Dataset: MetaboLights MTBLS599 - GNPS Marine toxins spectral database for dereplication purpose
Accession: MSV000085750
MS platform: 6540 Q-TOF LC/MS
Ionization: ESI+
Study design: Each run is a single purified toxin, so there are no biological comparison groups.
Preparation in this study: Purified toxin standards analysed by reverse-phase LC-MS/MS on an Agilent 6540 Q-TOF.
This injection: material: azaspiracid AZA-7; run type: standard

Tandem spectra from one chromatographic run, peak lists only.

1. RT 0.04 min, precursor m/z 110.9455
62.929(100)
64.927(31)
65.038(6)
67.054(8)
77.038(24)
79.052(8)
84.959(6)
90.976(9)
91.054(6)
93.069(6)

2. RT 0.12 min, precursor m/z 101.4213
62.929(100)
64.927(35)
65.038(7)
67.053(8)
69.069(5)
77.038(14)
79.053(9)
81.070(7)
90.976(12)
91.054(10)

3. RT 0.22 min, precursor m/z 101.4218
62.929(100)
64.927(37)
65.037(7)
67.053(9)
72.937(7)
77.039(31)
79.053(8)
90.976(12)
91.053(10)
95.085(5)

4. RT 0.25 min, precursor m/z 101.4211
62.928(100)
64.927(36)
65.039(6)
67.053(9)
69.070(5)
77.037(24)
79.053(8)
84.958(7)
90.977(14)
91.053(12)

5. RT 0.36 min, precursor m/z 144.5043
62.928(42)
67.053(22)
77.038(31)
79.053(22)
81.069(43)
84.080(56)
90.976(27)
99.044(19)
102.091(100)
123.116(20)

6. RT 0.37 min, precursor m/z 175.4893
62.929(13)
67.054(18)
77.038(16)
79.054(14)
81.069(50)
84.080(42)
90.976(18)
99.044(15)
102.090(100)
123.116(19)

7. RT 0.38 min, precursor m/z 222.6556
67.053(11)
79.054(8)
81.069(37)
84.080(46)
89.059(9)
99.043(12)
102.091(100)
123.116(22)
202.106(12)
216.122(10)

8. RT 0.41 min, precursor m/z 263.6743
62.054(8)
67.047(11)
81.062(36)
84.073(53)
89.051(8)
99.034(10)
102.081(100)
123.105(20)
202.088(9)
216.102(11)

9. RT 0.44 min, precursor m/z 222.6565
67.054(14)
79.054(12)
81.069(41)
84.080(65)
89.059(10)
99.043(13)
102.091(100)
123.116(21)
202.107(9)
216.122(16)

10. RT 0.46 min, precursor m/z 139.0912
67.053(29)
77.039(24)
80.947(21)
81.069(66)
84.080(83)
85.064(18)
91.054(20)
99.043(29)
102.091(100)
123.116(27)

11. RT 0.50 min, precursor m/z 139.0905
62.928(20)
67.054(18)
79.053(17)
80.948(22)
81.070(48)
84.080(72)
85.065(14)
96.921(14)
102.091(100)
123.115(23)

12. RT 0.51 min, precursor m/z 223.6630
67.054(13)
77.038(11)
79.053(11)
81.069(49)
84.080(67)
99.044(20)
102.091(100)
123.116(30)
145.048(19)
202.107(18)

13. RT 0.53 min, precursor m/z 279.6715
67.054(8)
81.069(37)
84.080(54)
95.084(7)
99.043(13)
102.091(100)
123.116(22)
145.048(13)
202.107(15)
216.122(10)

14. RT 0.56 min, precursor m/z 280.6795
62.928(11)
67.054(12)
81.069(53)
84.080(71)
99.043(15)
102.091(100)
123.116(29)
145.049(16)
202.107(19)
216.122(16)

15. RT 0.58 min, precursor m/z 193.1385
62.929(21)
67.053(18)
81.070(57)
84.080(73)
99.043(29)
102.091(100)
115.038(19)
123.116(40)
145.048(20)
159.065(16)

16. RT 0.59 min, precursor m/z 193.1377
62.929(21)
67.054(18)
79.054(20)
81.069(70)
84.080(86)
99.043(36)
102.091(100)
115.038(19)
123.116(45)
145.049(22)

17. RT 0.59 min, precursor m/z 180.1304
62.928(25)
77.038(19)
81.069(76)
84.080(92)
99.044(37)
102.091(100)
115.038(19)
123.116(47)
145.048(17)
159.064(22)

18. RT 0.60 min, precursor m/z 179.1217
62.928(28)
67.054(21)
77.039(15)
81.069(63)
84.080(79)
99.043(28)
102.091(100)
115.039(18)
123.116(46)
145.048(20)

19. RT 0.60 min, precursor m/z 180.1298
62.928(28)
67.054(17)
79.054(15)
81.070(54)
84.080(77)
99.043(33)
102.091(100)
123.116(35)
145.048(15)
159.065(22)

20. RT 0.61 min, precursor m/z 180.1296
62.928(35)
77.038(19)
79.054(20)
81.069(70)
84.080(85)
99.044(36)
102.091(100)
123.116(49)
145.048(20)
159.064(24)

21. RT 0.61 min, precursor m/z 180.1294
62.928(36)
64.927(25)
77.038(24)
81.069(68)
84.080(81)
99.044(33)
102.091(100)
115.038(20)
123.117(43)
145.049(20)

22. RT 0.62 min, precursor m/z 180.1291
62.928(45)
64.927(24)
77.038(25)
79.054(22)
81.069(88)
84.080(100)
99.044(32)
102.090(98)
123.116(49)
145.048(23)

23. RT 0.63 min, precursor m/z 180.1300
62.929(48)
67.054(22)
77.038(24)
81.069(72)
84.080(88)
99.044(36)
102.091(100)
115.038(23)
123.116(51)
145.049(21)

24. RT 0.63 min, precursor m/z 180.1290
62.928(53)
64.927(25)
67.054(22)
77.038(21)
81.069(64)
84.080(90)
99.044(30)
102.091(100)
123.116(63)
145.048(21)

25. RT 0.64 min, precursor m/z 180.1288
62.928(57)
64.926(24)
67.054(21)
77.038(24)
81.069(66)
84.080(85)
99.044(33)
102.091(100)
123.116(49)
159.064(25)

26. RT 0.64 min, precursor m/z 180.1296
62.928(53)
64.927(30)
67.053(18)
77.038(17)
81.069(64)
84.080(89)
99.044(29)
102.091(100)
123.116(45)
145.048(22)

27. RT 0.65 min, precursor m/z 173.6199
62.928(66)
64.926(25)
67.054(24)
77.038(32)
81.069(77)
84.080(84)
99.043(42)
102.091(100)
123.116(58)
145.049(23)

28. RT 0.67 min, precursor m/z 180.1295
62.929(49)
64.927(31)
77.038(23)
81.069(66)
84.080(89)
99.044(27)
102.090(100)
115.038(22)
123.116(55)
159.064(24)

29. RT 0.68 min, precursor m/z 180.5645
62.928(71)
64.926(35)
67.054(24)
81.069(62)
84.080(93)
99.043(25)
102.091(100)
123.116(57)
145.048(28)
159.064(25)

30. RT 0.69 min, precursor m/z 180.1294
62.929(76)
64.927(28)
67.054(22)
81.069(71)
84.080(97)
99.043(34)
102.091(100)
123.116(67)
145.049(29)
159.064(28)
